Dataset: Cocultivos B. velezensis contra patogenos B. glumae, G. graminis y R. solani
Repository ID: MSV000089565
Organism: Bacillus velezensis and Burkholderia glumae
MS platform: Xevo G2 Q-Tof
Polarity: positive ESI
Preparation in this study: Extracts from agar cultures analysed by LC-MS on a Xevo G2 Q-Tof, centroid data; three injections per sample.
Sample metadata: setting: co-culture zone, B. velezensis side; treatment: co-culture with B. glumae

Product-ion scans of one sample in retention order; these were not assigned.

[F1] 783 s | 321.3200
(77.041 22)
(79.056 25)
(81.073 67)
(83.088 26)
(93.074 48)
(95.089 100)
(97.069 19)
(97.105 21)
(107.090 20)
(109.104 50)
(121.103 16)
(248.993 62)
(265.025 42)
(281.052 27)

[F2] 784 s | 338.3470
(69.073 57)
(79.057 47)
(81.073 65)
(83.089 100)
(93.073 86)
(95.089 78)
(97.068 37)
(97.104 71)
(100.079 30)
(107.089 46)
(109.105 30)
(111.084 22)
(121.104 39)
(135.120 31)

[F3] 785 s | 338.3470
(69.073 71)
(79.057 54)
(81.073 78)
(83.089 100)
(91.058 31)
(93.073 94)
(95.089 93)
(97.068 48)
(97.104 98)
(100.078 31)
(107.089 68)
(109.105 43)
(121.104 57)
(135.120 37)

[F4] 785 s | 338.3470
(69.072 53)
(79.057 49)
(81.073 64)
(83.088 92)
(91.057 28)
(93.073 100)
(95.089 75)
(97.067 44)
(97.104 85)
(100.079 29)
(107.089 45)
(109.104 38)
(121.105 38)
(135.121 36)

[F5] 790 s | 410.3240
(81.073 9)
(91.057 5)
(93.073 6)
(95.088 13)
(105.073 6)
(107.089 6)
(123.083 11)
(135.083 6)
(150.071 9)
(151.079 100)
(152.083 11)
(189.095 22)
(191.110 13)
(203.111 27)

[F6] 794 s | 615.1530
(81.070 1)
(93.072 1)
(95.090 1)
(109.104 1)
(116.056 1)
(119.089 1)
(121.105 1)
(135.118 1)
(145.104 1)
(149.136 1)
(174.132 1)
(269.003 1)
(270.988 1)
(615.148 100)

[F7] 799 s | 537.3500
(174.132 5)
(199.047 6)
(235.095 13)
(323.166 16)
(335.165 8)
(337.202 54)
(365.183 6)
(365.204 11)
(383.209 16)
(415.153 9)
(449.295 100)
(450.296 17)
(450.321 6)
(537.351 69)

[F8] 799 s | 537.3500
(174.131 7)
(235.097 19)
(281.049 4)
(323.180 11)
(337.207 51)
(338.209 8)
(365.195 19)
(383.207 18)
(415.160 5)
(449.293 100)
(450.298 25)
(467.304 10)
(487.290 4)
(537.350 79)

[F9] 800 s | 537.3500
(144.077 7)
(174.126 12)
(175.116 8)
(235.100 15)
(321.170 11)
(323.178 12)
(335.174 13)
(337.206 35)
(365.193 29)
(383.212 20)
(449.294 100)
(450.298 17)
(467.309 9)
(537.346 93)

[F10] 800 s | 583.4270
(91.059 1)
(174.127 1)
(214.160 1)
(371.249 1)
(381.267 6)
(382.267 2)
(397.262 2)
(439.310 31)
(440.310 5)
(441.314 1)
(583.427 100)

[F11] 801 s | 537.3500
(112.079 15)
(144.976 11)
(174.032 16)
(235.093 11)
(321.173 17)
(323.165 27)
(335.161 26)
(337.203 32)
(357.205 10)
(365.213 19)
(383.210 42)
(415.150 14)
(449.290 100)
(537.346 51)

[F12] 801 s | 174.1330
(77.042 11)
(91.057 33)
(115.057 26)
(117.052 13)
(117.062 39)
(118.066 17)
(127.057 18)
(130.069 53)
(132.084 16)
(143.076 25)
(144.083 100)
(145.089 26)
(158.100 49)
(159.111 14)

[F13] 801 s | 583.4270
(174.134 1)
(194.133 1)
(214.165 1)
(295.191 2)
(381.268 5)
(381.291 1)
(382.273 1)
(397.257 2)
(439.309 27)
(440.312 6)
(441.313 1)
(583.426 100)

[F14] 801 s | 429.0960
(73.049 51)
(147.068 82)
(148.072 9)
(149.050 44)
(191.003 6)
(192.004 6)
(207.036 15)
(212.242 26)
(230.252 100)
(231.256 17)
(324.992 42)
(325.987 15)
(341.021 18)
(415.153 21)

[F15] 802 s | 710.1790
(347.226 3)
(708.179 5)
(710.178 100)

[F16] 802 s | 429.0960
(73.050 63)
(147.070 100)
(148.070 14)
(149.050 53)
(207.038 15)
(212.243 14)
(230.252 42)
(231.255 7)
(324.993 54)
(325.994 13)
(326.991 6)
(341.022 22)
(343.022 6)
(415.153 13)

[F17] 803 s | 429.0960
(73.050 64)
(147.069 100)
(148.071 13)
(149.049 65)
(150.050 7)
(191.006 6)
(207.038 16)
(212.243 11)
(230.252 30)
(324.992 62)
(325.988 13)
(326.991 10)
(341.025 30)
(342.030 6)

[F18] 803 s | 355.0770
(73.050 100)
(222.944 21)
(250.973 90)
(251.974 29)
(252.950 27)
(253.945 15)
(254.927 14)
(258.134 19)
(267.003 99)
(268.003 19)
(268.997 29)
(269.987 10)
(272.150 16)
(302.192 15)

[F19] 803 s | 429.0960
(73.050 74)
(147.070 100)
(148.070 18)
(149.049 63)
(150.049 6)
(151.048 6)
(191.005 7)
(207.036 16)
(212.241 9)
(230.254 25)
(324.993 38)
(325.991 15)
(341.025 19)
(342.023 9)

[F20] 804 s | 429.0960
(73.049 59)
(147.070 100)
(148.073 24)
(149.047 54)
(150.048 9)
(191.003 8)
(207.036 21)
(212.240 18)
(230.254 35)
(324.992 55)
(325.992 10)
(326.992 11)
(341.023 27)
(415.150 12)

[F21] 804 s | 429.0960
(73.051 45)
(147.070 100)
(148.072 14)
(149.049 67)
(158.089 8)
(174.130 8)
(207.038 19)
(212.241 15)
(230.248 34)
(324.991 55)
(325.997 18)
(326.993 10)
(341.025 15)
(415.158 9)

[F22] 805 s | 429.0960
(73.049 46)
(147.071 100)
(149.047 29)
(149.066 15)
(174.137 19)
(207.037 31)
(212.244 15)
(230.251 39)
(259.128 9)
(302.196 12)
(324.985 15)
(340.212 10)
(343.025 11)
(367.222 9)

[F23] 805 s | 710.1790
(174.131 2)
(175.138 1)
(236.153 1)
(319.225 1)
(347.226 47)
(348.229 6)
(403.251 7)
(683.494 18)
(684.499 5)
(708.169 3)
(710.177 100)

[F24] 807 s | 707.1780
(174.129 1)
(354.376 1)
(629.334 1)
(707.179 100)

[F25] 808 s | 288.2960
(70.069 49)
(88.079 88)
(91.058 9)
(102.096 32)
(106.089 100)
(119.088 15)
(120.076 14)
(121.919 8)
(132.084 11)
(158.098 18)
(174.138 10)
(242.139 9)
(244.262 11)
(288.296 35)

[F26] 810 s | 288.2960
(70.069 42)
(88.079 100)
(89.085 14)
(102.092 12)
(106.091 72)
(129.078 12)
(131.077 11)
(149.025 12)
(157.094 17)
(186.137 12)
(250.970 11)
(256.130 14)
(270.282 13)
(288.296 38)

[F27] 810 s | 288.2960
(70.069 35)
(71.091 29)
(88.079 100)
(102.095 19)
(106.089 56)
(130.067 13)
(144.087 11)
(158.099 18)
(184.119 17)
(218.937 22)
(244.265 12)
(260.136 15)
(275.157 16)
(288.293 23)

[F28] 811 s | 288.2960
(70.069 36)
(71.087 8)
(88.078 84)
(102.094 20)
(106.088 100)
(107.090 8)
(145.091 11)
(158.099 14)
(166.109 27)
(250.980 7)
(265.954 7)
(270.300 12)
(275.160 10)
(288.292 63)

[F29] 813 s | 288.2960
(70.068 21)
(88.078 100)
(89.081 7)
(102.095 33)
(106.090 94)
(107.095 7)
(123.016 8)
(172.122 7)
(174.137 11)
(250.976 19)
(270.295 33)
(272.128 8)
(275.169 8)
(288.293 59)

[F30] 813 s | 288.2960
(70.065 10)
(71.066 8)
(88.079 100)
(89.082 10)
(94.997 14)
(102.096 12)
(106.068 8)
(106.091 99)
(109.105 10)
(144.079 9)
(171.083 13)
(266.992 12)
(270.283 27)
(288.292 68)

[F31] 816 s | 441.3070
(73.049 17)
(81.071 17)
(149.047 100)
(160.115 26)
(174.134 29)
(191.008 37)
(211.044 16)
(216.055 17)
(237.018 20)
(259.118 18)
(262.164 17)
(341.029 16)
(384.965 27)
(400.990 27)

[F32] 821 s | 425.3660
(81.073 7)
(95.089 4)
(109.104 6)
(119.089 4)
(121.068 7)
(136.091 6)
(137.099 16)
(138.104 4)
(164.088 11)
(165.095 100)
(166.098 26)
(203.111 7)
(205.127 5)
(425.368 23)

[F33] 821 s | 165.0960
(67.058 6)
(77.042 28)
(78.046 6)
(79.059 14)
(83.063 6)
(91.056 23)
(103.060 14)
(106.075 4)
(107.052 100)
(115.055 7)
(121.069 28)
(122.076 22)
(137.101 4)
(139.056 4)

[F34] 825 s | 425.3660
(119.089 5)
(121.068 9)
(122.076 3)
(136.090 7)
(137.100 16)
(138.103 5)
(163.118 3)
(164.086 11)
(165.095 74)
(166.098 23)
(203.110 10)
(204.114 4)
(205.126 6)
(425.365 100)

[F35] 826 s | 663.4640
(327.084 37)
(328.087 4)
(383.147 59)
(384.151 11)
(439.210 89)
(440.213 18)
(495.274 100)
(496.277 29)
(497.282 3)
(551.335 12)
(552.336 2)

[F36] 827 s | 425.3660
(81.073 12)
(93.073 13)
(109.103 13)
(121.066 21)
(133.106 9)
(136.094 15)
(137.101 23)
(165.095 100)
(166.099 26)
(203.112 23)
(204.117 14)
(205.128 12)
(214.160 11)
(425.367 59)

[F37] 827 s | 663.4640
(251.052 2)
(327.083 33)
(328.086 4)
(383.147 59)
(384.151 10)
(439.210 88)
(440.213 21)
(495.273 100)
(496.277 31)
(497.280 3)
(551.335 11)
(552.338 4)

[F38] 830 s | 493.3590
(109.105 18)
(127.115 89)
(128.118 12)
(194.052 6)
(201.076 6)
(215.031 5)
(248.149 6)
(327.083 100)
(327.260 40)
(327.286 7)
(349.229 6)
(383.145 13)
(442.949 7)
(459.280 7)

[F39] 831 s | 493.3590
(57.073 5)
(88.027 5)
(109.105 35)
(127.115 100)
(128.119 10)
(135.098 10)
(280.126 6)
(327.085 65)
(327.260 73)
(328.092 7)
(328.266 6)
(349.251 5)
(383.154 17)
(444.947 6)

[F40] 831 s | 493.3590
(95.087 6)
(109.104 33)
(116.056 4)
(127.115 100)
(128.121 4)
(245.124 6)
(318.210 5)
(327.084 74)
(327.258 50)
(328.096 7)
(328.261 8)
(383.157 6)
(457.762 4)
(493.362 5)

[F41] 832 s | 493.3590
(109.106 8)
(127.115 33)
(150.954 4)
(251.045 6)
(327.083 100)
(327.259 73)
(328.086 8)
(328.264 12)
(345.186 6)
(349.241 10)
(383.144 15)
(384.143 6)
(456.411 5)
(493.358 11)

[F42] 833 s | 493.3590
(109.105 27)
(127.115 100)
(215.015 10)
(215.169 6)
(251.054 9)
(327.083 96)
(327.260 65)
(328.083 13)
(328.260 9)
(349.244 12)
(359.241 11)
(383.151 11)
(384.159 9)
(413.751 6)

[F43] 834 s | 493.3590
(57.069 13)
(109.103 53)
(127.115 81)
(128.117 7)
(174.128 7)
(233.035 7)
(268.116 15)
(327.085 100)
(327.259 71)
(327.282 20)
(328.092 14)
(328.264 10)
(383.146 30)
(446.250 7)

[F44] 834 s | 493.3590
(109.104 11)
(116.056 21)
(127.117 100)
(162.091 15)
(223.144 11)
(262.149 10)
(307.691 12)
(327.082 92)
(327.258 60)
(328.106 19)
(328.262 16)
(349.233 19)
(383.160 20)
(444.071 12)

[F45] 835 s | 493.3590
(93.073 9)
(109.105 17)
(111.091 15)
(127.115 69)
(174.132 67)
(175.137 16)
(214.188 9)
(215.034 9)
(236.056 9)
(327.084 100)
(327.261 58)
(383.150 21)
(413.325 11)
(439.202 12)

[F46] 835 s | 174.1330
(91.056 23)
(106.067 15)
(115.057 18)
(117.062 44)
(118.067 22)
(128.056 8)
(130.068 48)
(131.075 10)
(132.084 18)
(143.077 20)
(144.084 100)
(145.092 16)
(158.100 33)
(174.133 8)

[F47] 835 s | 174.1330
(77.042 15)
(91.058 32)
(106.068 15)
(115.058 22)
(117.060 58)
(118.068 19)
(127.058 17)
(130.068 59)
(131.075 13)
(132.085 26)
(143.078 23)
(144.085 100)
(145.088 17)
(158.101 43)

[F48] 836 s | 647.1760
(224.053 1)
(239.079 2)
(241.073 1)
(327.094 1)
(383.145 1)
(439.196 1)
(495.284 2)
(499.232 2)
(540.284 1)
(547.296 2)
(563.293 1)
(564.789 1)
(645.505 1)
(647.176 100)

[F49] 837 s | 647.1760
(116.058 1)
(174.133 2)
(214.162 2)
(288.194 2)
(327.079 2)
(364.125 1)
(383.145 2)
(439.203 2)
(495.282 3)
(546.286 1)
(546.816 4)
(564.287 2)
(564.792 1)
(647.175 100)

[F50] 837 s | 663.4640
(251.050 3)
(327.083 30)
(328.088 4)
(383.147 51)
(384.150 8)
(439.210 80)
(440.212 19)
(495.274 100)
(496.279 28)
(497.277 2)
(551.339 11)
(552.338 3)

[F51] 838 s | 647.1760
(95.087 2)
(224.046 7)
(239.075 3)
(331.074 3)
(385.168 3)
(440.216 2)
(495.261 2)
(496.293 3)
(522.252 2)
(541.292 3)
(546.295 5)
(547.311 4)
(613.586 2)
(647.173 100)

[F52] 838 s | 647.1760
(278.106 12)
(327.084 14)
(369.247 10)
(385.170 11)
(387.187 11)
(431.228 14)
(495.278 13)
(546.295 12)
(546.800 17)
(547.288 10)
(548.308 11)
(563.283 14)
(564.789 10)
(647.180 100)

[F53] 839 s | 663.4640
(251.052 2)
(327.084 26)
(328.084 3)
(383.147 43)
(384.148 9)
(439.210 73)
(440.215 15)
(495.273 100)
(496.277 27)
(497.278 3)
(551.339 9)
(552.341 2)

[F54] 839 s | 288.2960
(70.066 31)
(71.082 15)
(88.078 56)
(102.094 5)
(106.089 100)
(121.921 8)
(179.007 13)
(202.028 5)
(222.949 5)
(245.122 9)
(252.949 9)
(270.285 9)
(282.135 5)
(288.296 15)

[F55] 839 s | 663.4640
(147.121 2)
(327.085 24)
(328.086 3)
(383.147 43)
(384.151 7)
(439.211 69)
(440.215 18)
(495.274 100)
(496.276 28)
(497.277 2)
(551.334 9)
(552.340 3)

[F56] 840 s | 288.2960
(70.069 40)
(71.085 7)
(71.092 10)
(72.096 7)
(85.099 7)
(86.063 7)
(88.078 100)
(89.077 11)
(105.074 8)
(106.090 62)
(132.083 16)
(244.272 9)
(282.124 7)
(288.293 33)

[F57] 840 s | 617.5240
(121.103 10)
(174.135 8)
(208.091 6)
(211.071 6)
(230.068 7)
(266.187 6)
(267.081 11)
(326.202 5)
(335.221 5)
(339.241 7)
(383.241 6)
(439.342 8)
(600.861 6)
(617.519 100)

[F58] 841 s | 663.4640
(124.090 3)
(189.001 2)
(251.053 4)
(327.085 31)
(328.086 5)
(383.146 62)
(384.148 8)
(439.210 90)
(440.211 24)
(495.273 100)
(496.274 31)
(551.327 12)
(552.342 4)

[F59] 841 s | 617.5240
(88.023 14)
(151.072 9)
(166.979 15)
(174.128 22)
(210.091 14)
(214.131 11)
(226.113 8)
(281.170 9)
(283.047 11)
(439.342 29)
(471.247 12)
(576.506 8)
(601.435 8)
(617.516 100)

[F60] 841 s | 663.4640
(251.049 4)
(327.083 23)
(328.083 7)
(383.147 52)
(384.152 7)
(439.210 78)
(440.215 18)
(495.273 100)
(496.279 24)
(551.327 12)
(552.340 5)

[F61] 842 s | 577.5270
(79.057 31)
(81.073 55)
(83.088 42)
(85.104 27)
(93.073 23)
(95.089 100)
(97.105 20)
(107.088 16)
(109.105 60)
(121.102 28)
(123.120 16)
(135.122 29)
(149.138 16)
(174.131 22)

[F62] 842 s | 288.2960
(68.049 10)
(70.069 56)
(85.106 10)
(88.079 100)
(89.085 10)
(102.090 10)
(106.090 81)
(108.013 12)
(120.086 12)
(166.974 10)
(192.984 9)
(249.001 10)
(252.947 9)
(288.295 51)

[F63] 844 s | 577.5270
(67.057 15)
(79.059 15)
(81.073 26)
(83.089 16)
(93.074 34)
(95.089 100)
(97.106 30)
(107.092 12)
(109.105 41)
(121.105 14)
(123.119 21)
(135.119 16)
(174.128 15)
(371.250 14)

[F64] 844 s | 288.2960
(70.070 24)
(71.087 8)
(88.079 100)
(102.096 15)
(106.091 81)
(182.097 9)
(184.110 9)
(194.988 8)
(198.135 8)
(202.995 6)
(244.117 15)
(270.282 8)
(271.291 29)
(288.293 60)

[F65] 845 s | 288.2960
(70.068 25)
(87.046 6)
(88.078 100)
(106.089 45)
(111.918 18)
(132.079 8)
(174.139 8)
(184.096 15)
(185.122 19)
(195.028 5)
(197.147 8)
(248.989 6)
(270.283 8)
(271.284 19)

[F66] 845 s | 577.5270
(79.058 32)
(81.073 59)
(83.088 40)
(93.075 51)
(95.088 100)
(97.104 26)
(107.088 22)
(109.106 53)
(111.120 24)
(121.105 24)
(135.120 37)
(149.138 21)
(167.998 27)
(174.138 20)

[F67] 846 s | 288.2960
(70.068 9)
(74.063 7)
(88.079 92)
(106.089 100)
(107.093 7)
(118.068 10)
(120.084 6)
(124.030 6)
(141.081 8)
(178.982 12)
(268.119 10)
(270.286 18)
(270.297 9)
(288.294 31)

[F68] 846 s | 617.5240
(174.127 25)
(175.133 23)
(188.112 35)
(200.109 29)
(274.155 31)
(345.225 31)
(363.231 22)
(394.090 24)
(447.271 32)
(468.238 32)
(471.240 28)
(542.349 23)
(577.521 35)
(617.529 100)

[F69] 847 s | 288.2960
(57.073 18)
(70.069 36)
(79.054 30)
(88.077 100)
(88.086 31)
(102.092 10)
(106.088 50)
(107.092 15)
(121.915 7)
(174.137 8)
(175.066 8)
(270.283 11)
(282.694 9)
(288.296 21)

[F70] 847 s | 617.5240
(81.073 21)
(119.087 23)
(123.122 20)
(132.005 18)
(249.227 25)
(252.748 31)
(292.968 47)
(333.210 27)
(336.200 38)
(336.390 19)
(386.194 24)
(391.310 26)
(393.101 18)
(617.522 100)

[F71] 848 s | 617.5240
(93.072 20)
(135.088 15)
(170.185 16)
(171.112 16)
(172.122 15)
(187.982 15)
(214.175 26)
(225.131 15)
(335.183 21)
(390.083 21)
(393.069 21)
(563.363 15)
(576.372 21)
(617.523 100)

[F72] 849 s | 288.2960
(70.063 22)
(70.070 14)
(71.090 8)
(88.078 100)
(89.086 5)
(106.088 17)
(121.914 6)
(175.964 7)
(179.009 6)
(212.211 5)
(244.275 10)
(270.139 5)
(275.163 11)
(288.300 30)

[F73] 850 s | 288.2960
(70.069 24)
(71.089 5)
(86.060 6)
(88.079 100)
(91.060 8)
(106.088 8)
(122.044 3)
(148.091 5)
(150.081 3)
(212.144 5)
(222.934 6)
(270.288 10)
(275.156 10)
(288.295 32)

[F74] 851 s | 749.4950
(224.053 5)
(277.089 3)
(278.100 3)
(535.320 31)
(536.327 12)
(537.321 11)
(547.318 93)
(548.325 28)
(549.318 33)
(550.329 5)
(581.308 100)
(582.311 30)
(583.307 45)
(584.309 5)

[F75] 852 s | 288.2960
(70.068 13)
(71.091 7)
(86.109 5)
(88.081 100)
(102.095 12)
(106.091 88)
(150.071 6)
(163.086 8)
(218.012 5)
(248.988 11)
(260.142 7)
(267.107 7)
(270.275 8)
(288.297 38)

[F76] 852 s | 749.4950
(224.055 3)
(277.091 3)
(278.099 3)
(535.318 30)
(536.320 10)
(537.320 9)
(547.318 91)
(548.323 29)
(549.316 26)
(550.318 4)
(581.307 100)
(582.312 31)
(583.307 43)
(584.314 7)

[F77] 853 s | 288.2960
(57.071 6)
(70.068 41)
(88.079 100)
(97.085 6)
(102.097 8)
(106.090 78)
(107.063 6)
(132.084 17)
(222.935 9)
(243.254 6)
(247.047 7)
(247.130 8)
(270.271 21)
(288.295 34)

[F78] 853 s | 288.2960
(70.069 26)
(88.080 99)
(102.091 11)
(106.090 100)
(132.084 18)
(134.994 21)
(149.089 12)
(170.095 11)
(217.085 19)
(231.111 10)
(267.009 12)
(270.272 9)
(272.137 23)
(288.295 59)

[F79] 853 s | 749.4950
(224.057 3)
(278.100 2)
(332.140 3)
(535.318 30)
(536.326 13)
(537.316 11)
(547.318 98)
(548.325 34)
(549.319 31)
(550.329 4)
(581.307 100)
(582.312 32)
(583.307 41)
(584.307 6)

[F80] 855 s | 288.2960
(70.068 41)
(85.105 14)
(88.079 100)
(102.096 9)
(106.089 57)
(107.090 6)
(157.059 5)
(170.108 6)
(173.061 5)
(175.079 10)
(182.105 5)
(240.177 6)
(249.002 10)
(288.295 35)

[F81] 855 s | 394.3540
(106.068 7)
(134.100 100)
(135.103 8)
(322.259 10)
(323.264 7)
(394.354 97)

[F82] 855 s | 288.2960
(70.069 46)
(71.092 15)
(88.079 58)
(102.052 11)
(102.097 17)
(106.079 37)
(106.091 100)
(184.118 12)
(186.058 9)
(202.772 8)
(205.015 18)
(248.992 10)
(270.285 19)
(288.298 42)

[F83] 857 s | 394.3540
(106.068 8)
(134.100 97)
(135.103 6)
(322.260 7)
(323.264 6)
(324.262 2)
(382.259 5)
(394.353 100)

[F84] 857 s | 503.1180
(73.051 8)
(147.069 50)
(149.049 32)
(221.090 14)
(248.992 13)
(265.026 48)
(266.028 11)
(267.003 6)
(281.056 100)
(282.055 34)
(283.052 25)
(326.973 27)
(327.975 9)
(328.969 10)

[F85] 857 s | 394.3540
(106.068 6)
(119.076 2)
(134.100 100)
(135.103 8)
(281.215 2)
(322.258 7)
(323.268 7)
(352.209 2)
(382.258 9)
(394.353 98)

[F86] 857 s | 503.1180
(73.050 18)
(147.070 53)
(149.047 26)
(200.065 7)
(221.088 10)
(248.996 17)
(265.025 40)
(266.023 9)
(267.021 7)
(281.057 100)
(282.055 18)
(299.068 8)
(326.972 26)
(328.973 8)

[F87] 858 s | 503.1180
(73.052 8)
(147.070 47)
(148.072 9)
(149.050 38)
(221.091 6)
(248.994 13)
(265.026 39)
(266.027 12)
(267.013 9)
(281.057 100)
(282.058 18)
(283.052 9)
(326.973 24)
(327.975 9)

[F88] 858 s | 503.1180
(73.049 19)
(147.069 47)
(149.049 27)
(200.071 8)
(248.993 12)
(265.025 37)
(266.028 8)
(267.025 9)
(281.058 100)
(282.056 28)
(283.057 11)
(326.971 30)
(327.977 10)
(487.302 5)

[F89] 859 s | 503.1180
(147.069 60)
(149.049 31)
(149.069 6)
(200.071 6)
(207.040 7)
(221.087 6)
(248.993 17)
(265.025 47)
(281.057 100)
(282.059 20)
(283.059 13)
(299.066 7)
(326.972 24)
(327.966 10)

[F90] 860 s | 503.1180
(73.051 10)
(147.069 42)
(148.066 7)
(149.048 41)
(248.994 21)
(265.026 61)
(266.025 7)
(267.026 7)
(281.057 100)
(282.056 29)
(299.077 11)
(325.001 7)
(326.971 26)
(487.304 12)

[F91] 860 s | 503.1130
(73.049 18)
(133.956 19)
(147.070 63)
(149.048 14)
(229.066 12)
(248.991 24)
(265.025 35)
(266.024 11)
(281.055 100)
(282.058 19)
(283.058 24)
(326.971 30)
(487.298 13)
(491.343 9)
